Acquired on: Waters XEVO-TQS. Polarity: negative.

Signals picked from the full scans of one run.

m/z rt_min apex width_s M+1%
253.326 7.95 1.8e6 26 -
151.021 7.95 8.9e5 13 -
236.745 7.99 6.4e6 21 -
236.617 7.99 5.7e6 16 -
236.681 7.99 5.2e6 24 -
237.065 7.99 5.0e6 24 -
165.298 7.99 3.9e6 29 -
237.321 7.99 3.1e6 13 -
278.549 7.99 1.7e6 26 -
312.926 7.99 1.6e6 11 -
253.005 7.99 1.3e6 24 -
137.128 7.99 1.2e6 32 -
62.283 7.99 1.1e6 21 -
120.738 8.04 2.8e6 11 -
255.630 8.08 1.4e6 16 -
255.118 8.13 5.5e6 24 -
314.847 8.13 2.8e6 16 -
283.478 8.13 2.1e6 24 -
235.784 8.17 1.0e7 18 -
177.142 8.17 8.1e6 11 -
236.168 8.17 7.6e6 8 -
235.976 8.17 7.5e6 16 -
79.314 8.17 5.1e6 11 -
254.734 8.17 4.8e6 18 -
254.798 8.17 4.7e6 21 -
195.196 8.17 4.5e6 32 -
235.656 8.17 4.1e6 18 -
236.361 8.17 3.7e6 24 -
314.782 8.17 3.1e6 18 -
210.433 8.17 2.7e6 18 -
118.689 8.17 1.8e6 95 -
466.689 8.21 8.8e6 13 -
466.881 8.21 6.8e6 21 -
467.073 8.21 6.6e6 13 -
466.753 8.21 6.5e6 16 -
466.561 8.21 6.4e6 21 -
466.817 8.21 6.1e6 18 -
466.497 8.21 5.0e6 29 -
466.433 8.21 4.5e6 21 -
466.369 8.21 4.3e6 26 -
467.457 8.21 4.0e6 13 -
232.839 8.21 3.5e6 26 -
233.031 8.21 3.3e6 18 -
232.903 8.21 3.3e6 21 -
233.288 8.21 3.3e6 16 -
233.096 8.21 3.0e6 21 -
232.711 8.21 2.9e6 13 -
254.606 8.21 2.4e6 26 -
466.305 8.21 2.3e6 18 -
225.029 8.21 1.6e6 24 -
253.197 8.21 1.3e6 37 -
198.269 8.21 1.2e6 18 -
210.945 8.26 7.8e6 29 -
467.009 8.26 6.1e6 13 -
466.945 8.26 6.0e6 13 -
466.625 8.26 5.5e6 16 -
467.137 8.26 5.2e6 18 -
254.670 8.26 5.0e6 21 -
254.990 8.26 4.6e6 26 -
467.201 8.26 4.6e6 13 -
232.967 8.26 4.2e6 11 -
467.265 8.26 3.7e6 16 -
232.775 8.26 3.5e6 26 -
467.329 8.26 3.3e6 16 -
234.824 8.26 3.1e6 24 -
233.160 8.26 3.0e6 24 -
468.033 8.26 2.8e6 13 -
232.647 8.26 2.7e6 26 -
178.486 8.26 2.2e6 34 -
467.777 8.26 2.1e6 18 -
224.965 8.26 2.0e6 29 -
135.783 8.26 9.2e5 18 -
210.689 8.30 5.5e6 21 -
116.961 8.30 5.5e6 8 -
116.897 8.30 5.3e6 24 -
117.153 8.30 4.8e6 11 -
116.769 8.30 4.7e6 18 -
117.025 8.30 4.5e6 11 -
116.576 8.30 4.5e6 8 -
117.089 8.30 4.4e6 8 -
116.512 8.30 3.8e6 8 -
116.833 8.30 3.8e6 11 -
116.640 8.30 3.7e6 24 -
252.749 8.30 1.7e6 13 -
292.953 8.30 1.5e6 63 -
211.009 8.34 8.3e6 21 -
196.348 8.34 7.2e6 13 -
197.372 8.34 7.2e6 18 -
210.881 8.34 6.5e6 29 -
210.817 8.34 5.8e6 24 -
198.909 8.34 5.4e6 18 -
211.329 8.34 5.1e6 21 -
197.885 8.34 4.8e6 24 -
211.265 8.34 4.8e6 24 -
197.949 8.34 3.9e6 18 -
198.973 8.34 3.9e6 13 -
198.077 8.34 3.5e6 16 -
210.561 8.34 3.4e6 21 -
197.821 8.34 3.4e6 13 -
197.756 8.34 3.2e6 18 -
198.781 8.34 2.9e6 24 -
199.165 8.34 2.8e6 18 -
198.845 8.34 2.5e6 32 -
198.141 8.34 2.5e6 26 -
171.572 8.34 2.4e6 21 -
199.101 8.34 2.4e6 18 -
198.589 8.34 2.2e6 18 -
198.653 8.34 2.1e6 29 -
197.628 8.34 2.1e6 26 -
118.753 8.34 2.1e6 69 -
211.777 8.34 1.9e6 13 -
449.917 8.34 1.6e6 26 -
189.370 8.34 1.6e6 16 -
225.093 8.34 1.5e6 18 -
296.986 8.34 1.3e6 24 -
190.266 8.39 9.3e6 29 -
211.073 8.39 6.4e6 24 -
210.753 8.39 6.1e6 26 -
211.137 8.39 5.9e6 26 -
210.625 8.39 5.4e6 24 -
211.201 8.39 5.1e6 29 -
210.497 8.39 4.6e6 21 -
211.457 8.39 3.5e6 11 -
211.393 8.39 3.3e6 32 -
232.583 8.39 3.2e6 24 -
198.013 8.39 2.9e6 21 -
211.585 8.39 2.9e6 21 -
252.941 8.39 2.7e6 32 -
232.519 8.39 2.3e6 24 -
252.877 8.39 2.2e6 42 -
234.760 8.39 2.0e6 34 -
198.205 8.39 1.9e6 21 -
293.209 8.39 1.8e6 24 -
171.700 8.39 1.8e6 21 -
211.713 8.39 1.8e6 21 -
211.521 8.39 1.7e6 21 -
235.144 8.39 1.2e6 21 -
194.940 8.43 8.8e6 16 -
189.562 8.43 6.7e6 16 -
195.132 8.43 6.7e6 42 -
294.937 8.43 2.6e6 8 -
294.681 8.43 2.4e6 18 -
325.217 8.43 2.1e6 16 -
234.504 8.43 2.1e6 21 -
120.994 8.43 2.0e6 47 -
294.873 8.43 2.0e6 34 -
121.250 8.43 1.9e6 58 -
171.892 8.43 1.9e6 34 -
478.083 8.43 1.9e6 18 -
171.828 8.43 1.8e6 32 -
253.261 8.43 1.5e6 13 -
110.942 8.43 1.5e6 24 -
115.296 8.43 1.4e6 24 -
172.148 8.43 1.4e6 13 -
172.212 8.43 1.3e6 11 -
212.097 8.43 1.2e6 18 -
450.109 8.43 1.1e6 24 -
184.952 8.43 1.1e6 13 -
191.098 8.48 1.0e7 32 -
191.226 8.48 1.0e7 16 -
194.812 8.48 8.1e6 26 -
194.876 8.48 7.4e6 66 -
194.684 8.48 7.1e6 32 -
194.619 8.48 6.9e6 16 -
195.004 8.48 6.5e6 58 -
194.363 8.48 4.2e6 21 -
237.193 8.48 3.3e6 24 -
234.952 8.48 2.8e6 13 -
191.418 8.48 2.3e6 37 -
235.912 8.48 2.0e6 26 -
265.425 8.48 2.0e6 37 -
292.889 8.48 1.9e6 32 -
294.425 8.48 1.9e6 21 -
294.745 8.48 1.8e6 21 -
234.888 8.48 1.8e6 42 -
171.764 8.48 1.7e6 32 -
236.296 8.48 1.4e6 11 -
255.566 8.48 1.2e6 29 -
114.464 8.48 1.0e6 24 -
190.650 8.52 9.9e6 32 -
191.162 8.52 9.7e6 26 -
190.714 8.52 8.0e6 40 -
190.522 8.52 7.7e6 24 -
194.748 8.52 6.8e6 50 -
190.586 8.52 6.7e6 34 -
195.068 8.52 6.6e6 29 -
194.555 8.52 6.0e6 34 -
190.394 8.52 5.9e6 21 -
190.330 8.52 5.7e6 21 -
190.458 8.52 5.7e6 18 -
191.290 8.52 5.7e6 21 -
189.498 8.52 5.6e6 29 -
191.354 8.52 5.6e6 26 -
194.491 8.52 5.4e6 29 -
194.427 8.52 3.9e6 53 -
195.900 8.52 2.2e6 34 -
195.644 8.52 1.8e6 55 -
110.814 8.52 1.6e6 21 -
308.957 8.52 1.5e6 26 -
253.005 8.52 1.4e6 24 -
